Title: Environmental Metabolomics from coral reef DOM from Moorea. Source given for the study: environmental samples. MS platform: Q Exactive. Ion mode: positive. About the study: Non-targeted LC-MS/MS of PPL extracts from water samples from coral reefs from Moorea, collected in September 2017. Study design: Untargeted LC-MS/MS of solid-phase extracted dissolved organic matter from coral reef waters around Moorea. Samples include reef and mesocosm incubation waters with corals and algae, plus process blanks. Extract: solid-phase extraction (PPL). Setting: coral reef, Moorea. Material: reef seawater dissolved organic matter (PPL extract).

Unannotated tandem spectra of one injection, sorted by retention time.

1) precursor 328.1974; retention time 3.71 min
89.0599:27 117.0548:100 131.0705:2 133.0861:14 161.0812:8 177.1123:5 311.1705:13

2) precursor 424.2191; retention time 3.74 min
86.0603:4 88.0395:4 98.0603:10 99.0443:6 102.0552:100 104.0709:8 116.0709:4 117.0548:10 128.0707:11 132.0659:9 134.0814:8 158.0814:14 162.0769:5 172.0973:5 174.0764:15 176.0920:12 188.0926:5 192.0869:9 194.1021:10 206.1025:12 246.1350:5 248.1131:7 262.1290:5 280.1393:47 320.1699:6 364.1956:6 406.2087:6 424.2189:89

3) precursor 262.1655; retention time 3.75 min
81.0701:4 98.0964:2 104.0708:100 109.0648:3 123.1171:3 126.0914:3 132.0656:3 169.0863:3 244.1909:5 262.1651:81

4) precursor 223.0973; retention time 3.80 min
83.0493:2 91.0543:1 93.0701:1 105.0700:2 111.0443:36 113.0599:5 119.0856:2 121.0649:3 123.0807:1 131.0494:2 135.0805:12 136.0886:6 145.0652:3 147.0807:1 149.0237:4 149.0600:3 149.0963:1 151.0393:12 153.0912:7 163.0757:23 177.0554:2 177.0913:6 190.0630:2 191.0708:15 195.1020:9 205.0861:12 205.1228:1 223.0969:100

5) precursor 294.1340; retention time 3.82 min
104.0703:2 120.0809:5 160.0760:6 174.0916:4 180.1023:3 188.0708:7 189.0785:5 202.0865:10 230.0818:4 234.1132:5 262.1076:100 294.1339:35

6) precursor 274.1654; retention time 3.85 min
80.0497:2 81.0701:2 86.0602:3 93.0698:3 94.0653:3 95.0856:10 97.0650:3 104.0707:11 111.0805:2 122.0963:4 138.0916:3 148.1127:3 150.0916:2 164.1077:2 168.0658:2 176.1069:5 188.1073:2 194.1178:2 196.1335:2 200.1280:2 206.1174:3 208.1335:40 224.1291:3 226.1441:4 238.1443:5 242.1384:7 256.1545:19 274.1650:100

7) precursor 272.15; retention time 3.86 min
80.0498:1 93.0702:1 94.0653:1 104.0709:8 108.0809:1 109.1014:1 118.0653:2 132.0657:1 136.0759:25 137.0960:1 168.1024:7 168.1389:1 180.1019:1 194.1623:1 196.0978:1 222.1128:4 237.1130:1 240.1237:8 254.1034:1 254.1758:1 255.1232:1 272.1497:100

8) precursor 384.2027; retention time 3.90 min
170.0967:8 248.1283:38 280.1544:100 367.1398:2 384.2025:84

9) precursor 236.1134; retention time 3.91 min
117.0546:3 147.0679:3 159.0654:100 176.1068:6 204.1022:71

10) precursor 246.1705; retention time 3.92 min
93.0700:7 95.0856:6 104.0707:100 110.0965:4 122.0814:2 125.0962:37 132.0656:14 214.1440:30 246.1700:55

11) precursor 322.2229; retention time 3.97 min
81.0701:5 102.0552:7 104.0707:42 140.1436:3 141.1271:3 158.1542:54 170.1541:31 196.1701:3 202.1804:5 218.1753:14 226.1803:2 230.1753:25 256.1907:6 262.2014:69 286.2016:3 304.2132:6 322.2231:100

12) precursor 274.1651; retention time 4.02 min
87.0443:2 90.0551:30 98.0601:6 102.0551:100 104.0707:3 116.0708:4 128.0707:18 158.0814:10 176.0920:72 193.1588:2 274.1652:6

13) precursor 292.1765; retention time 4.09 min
83.0857:4 86.0602:18 104.0707:100 111.0805:3 122.0813:10 189.1124:4 274.1652:6 292.1758:20

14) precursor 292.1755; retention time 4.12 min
83.0858:4 86.0602:17 104.0707:100 111.0804:3 122.0813:9 189.1123:3 274.1652:7 292.1758:22

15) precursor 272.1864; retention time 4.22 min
91.0543:2 93.0700:10 104.0707:89 107.0856:5 110.0965:2 119.0857:5 122.0813:2 132.0657:2 133.1013:6 151.1119:4 160.0968:2 168.1383:3 240.1595:10 254.1750:2 272.1857:100

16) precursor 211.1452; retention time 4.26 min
82.0652:1 84.0810:1 91.0543:1 93.0700:15 105.0700:2 107.0856:3 109.0649:2 109.1012:2 110.0965:3 125.0961:1 133.1012:15 150.1281:1 151.1119:15 152.1071:2 168.1384:52 176.1070:1 193.1339:2 194.1177:24 211.1443:100

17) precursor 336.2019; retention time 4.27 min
95.0855:12 97.1012:5 102.0550:8 104.0706:65 119.0857:2 123.0804:3 132.0657:2 140.1070:30 152.1071:7 168.1020:4 172.1333:72 184.1333:68 200.1284:2 210.1490:5 212.1282:6 216.1597:7 232.1545:18 240.1595:16 244.1544:40 258.1694:3 270.1699:8 272.1857:7 276.1804:74 286.1644:2 300.1803:3 313.0649:2 318.1909:7 336.2016:100

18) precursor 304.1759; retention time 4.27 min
86.0602:7 93.0700:2 95.0856:7 104.0707:83 119.0857:7 132.0656:10 136.1124:3 140.1071:8 151.1119:5 172.1336:5 184.1331:2 226.1443:3 240.1596:71 244.1545:42 254.1387:4 272.1510:3 272.1854:24 276.1805:100 286.1649:12 304.1766:20

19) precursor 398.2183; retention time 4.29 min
244.1345:3 262.1440:19 276.1598:13 294.1699:69 299.1279:2 317.1389:4 345.1336:4 363.1073:2 363.1454:4 381.1568:4 398.2180:100

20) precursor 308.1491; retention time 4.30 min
86.0602:3 188.1065:2 202.1224:4 230.1177:28 244.1549:5 258.1121:6 262.1436:10 276.1229:10 285.0700:12 290.1386:100 308.1491:67

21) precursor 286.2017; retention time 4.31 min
86.0601:4 104.0706:30 107.0856:3 132.0657:100 133.1013:23 148.0972:3 254.1752:60 269.1021:3 286.2018:21

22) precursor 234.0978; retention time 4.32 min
88.0759:3 116.0707:38 118.0864:2 146.0813:83 174.0763:100 234.0946:7

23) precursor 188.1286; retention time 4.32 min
81.0702:2 83.0492:2 83.0856:6 84.0445:5 110.0680:2 111.0440:3 111.0808:9 114.1278:2 125.0962:12 128.0705:6 128.1071:97 153.0911:6 156.1021:100 188.1285:6

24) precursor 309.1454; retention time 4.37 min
88.0393:2 91.0541:5 102.0550:39 103.0545:2 113.0233:2 120.0809:100 121.0651:7 130.0652:11 131.0495:5 163.0755:8 172.0757:4 175.0869:21 180.1020:81 182.0600:3 200.0706:22 204.1027:5 217.0979:4 228.0651:2 231.1207:2 232.0972:3 235.1087:10 245.1176:2 249.1239:34 260.0921:13 263.1452:2 277.1186:6 291.1420:15

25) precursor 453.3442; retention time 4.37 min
96.0809:11 113.1074:7 114.0915:32 208.1807:3 209.1651:40 226.1915:10 227.1756:6 228.1596:9 321.2651:3 322.2490:36 339.2755:3 340.2603:6 435.3335:68 453.3440:100

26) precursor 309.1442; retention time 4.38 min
91.0543:5 102.0551:36 120.0809:100 121.0650:7 130.0652:11 131.0492:6 133.0649:2 161.0964:5 163.0759:11 172.0760:5 175.0872:21 180.1022:94 189.0912:2 200.0707:21 203.1068:5 204.1022:6 231.1010:2 231.1212:2 235.1099:12 245.1176:4 249.1241:42 260.0914:15 263.1274:2 277.1223:11 286.0728:6 291.1436:19

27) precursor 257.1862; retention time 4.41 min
104.0707:100 153.1388:11 197.0925:4 257.1862:96

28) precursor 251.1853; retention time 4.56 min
99.0806:5 117.0911:100 135.1016:4 175.1331:11 193.1437:2 237.0396:2 251.1856:15

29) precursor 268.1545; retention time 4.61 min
104.0707:100 117.0911:2 121.0649:27 268.1542:50

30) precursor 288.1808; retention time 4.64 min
80.0498:3 86.0601:2 93.0700:1 94.0653:4 95.0857:1 104.0707:2 109.1013:4 125.0962:2 136.1122:3 148.1118:2 152.1071:2 153.0915:2 162.1278:2 178.1230:2 182.1174:2 190.1229:3 202.1226:1 208.1335:4 210.1494:3 214.1437:3 220.1335:3 222.1492:38 238.1440:3 240.1599:3 252.1594:5 256.1550:5 270.1702:18 288.1805:100
